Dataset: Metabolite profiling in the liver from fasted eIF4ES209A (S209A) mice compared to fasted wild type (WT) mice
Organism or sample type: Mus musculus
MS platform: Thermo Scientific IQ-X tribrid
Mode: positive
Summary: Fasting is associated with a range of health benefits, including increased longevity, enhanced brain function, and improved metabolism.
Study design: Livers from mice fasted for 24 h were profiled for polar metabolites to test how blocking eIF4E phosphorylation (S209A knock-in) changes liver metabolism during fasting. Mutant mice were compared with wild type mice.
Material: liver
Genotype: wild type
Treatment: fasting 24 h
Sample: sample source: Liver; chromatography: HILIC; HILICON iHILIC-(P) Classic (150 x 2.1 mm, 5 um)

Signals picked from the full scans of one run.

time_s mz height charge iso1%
446 258.110 1.9e8 1 9
446 104.107 3.5e6 1 5
448 238.092 1.4e6 1 9
448 517.164 1.0e6 1 22
451 110.027 1.0e7 1 2
451 129.066 4.3e6 1 4
451 397.095 1.4e6 - -
451 251.070 1.0e6 - -
451 92.016 7.9e5 - -
451 111.055 7.5e5 1 6
452 288.075 5.8e7 1 9
452 575.143 6.7e6 1 20
452 270.065 5.6e6 1 9
452 666.133 3.3e6 1 24
452 204.087 1.6e6 1 8
452 862.210 1.2e6 1 31
452 186.076 1.1e6 - -
452 168.033 1.1e6 - -
455 84.044 5.1e6 - -
455 148.061 2.1e6 - -
455 922.206 1.4e6 1 34
457 348.071 7.0e7 1 10
457 635.138 3.8e6 1 20
457 434.145 2.9e6 1 14
457 982.201 9.8e5 1 37
458 695.134 4.4e6 1 24
458 136.062 1.9e6 1 6
460 147.076 1.6e8 1 0
460 130.050 8.6e7 1 5
460 84.044 9.7e6 1 4
460 148.080 9.5e6 1 11
460 101.071 3.2e6 1 5
460 595.159 1.1e6 1 22
461 261.145 3.3e7 1 11
461 655.155 1.2e6 1 26
462 189.124 1.7e6 1 9
462 133.061 1.4e6 1 5
462 615.175 7.8e5 1 27
462 147.071 6.1e5 - -
462 345.079 6.1e5 1 9
464 308.091 6.3e7 1 10
464 179.049 1.3e6 1 5
464 146.093 6.5e5 - -
467 102.055 2.5e6 1 7
467 198.089 9.3e5 - -
468 148.061 9.5e7 1 6
468 664.117 6.9e7 1 25
468 73.790 1.6e6 - -
468 190.071 1.5e6 1 7
468 266.056 1.3e6 - -
468 73.792 1.1e6 - -
468 190.119 1.0e6 - -
468 236.095 8.3e5 1 10
470 90.055 1.7e7 1 3
470 123.055 1.3e7 1 6
470 132.077 6.5e6 1 4
470 84.044 4.4e6 - -
470 194.058 3.7e6 1 7
473 176.103 1.9e6 1 6
473 168.044 1.6e6 - -
473 87.044 1.5e6 1 4
474 104.071 5.8e6 1 4
474 86.060 9.5e5 1 4
474 116.107 8.5e5 1 6
476 220.082 7.6e5 1 11
477 156.077 3.0e7 1 6
477 212.095 2.0e7 1 7
477 106.050 3.2e6 1 2
477 118.086 1.6e6 1 5
477 76.039 1.5e6 1 3
477 347.157 7.9e5 1 13
479 222.080 3.9e7 1 8
479 152.049 6.3e6 1 3
479 205.053 5.2e6 - -
479 145.050 2.2e6 1 5
479 433.168 1.8e6 1 17
480 266.106 7.2e5 1 12
482 134.045 5.4e6 1 4
482 470.145 2.1e6 1 19
482 245.114 8.8e5 1 10
482 88.039 6.2e5 - -
483 162.076 3.2e7 1 6
483 216.063 8.1e6 1 5
483 118.061 5.5e6 1 3
483 144.066 4.1e6 1 6
483 116.071 1.7e6 1 4
483 198.053 1.3e6 1 6
483 98.060 8.8e5 1 5
485 768.123 6.1e6 1 26
485 143.118 1.6e6 1 8
485 126.091 6.5e5 1 7
486 184.073 7.9e7 1 6
488 367.140 3.1e6 1 11
489 306.130 8.0e5 1 12
491 202.071 4.7e6 1 8
492 184.062 8.9e5 1 10
494 176.103 1.4e7 1 6
494 159.077 6.2e6 1 6
494 425.045 1.5e6 1 14
494 162.113 1.3e6 1 7
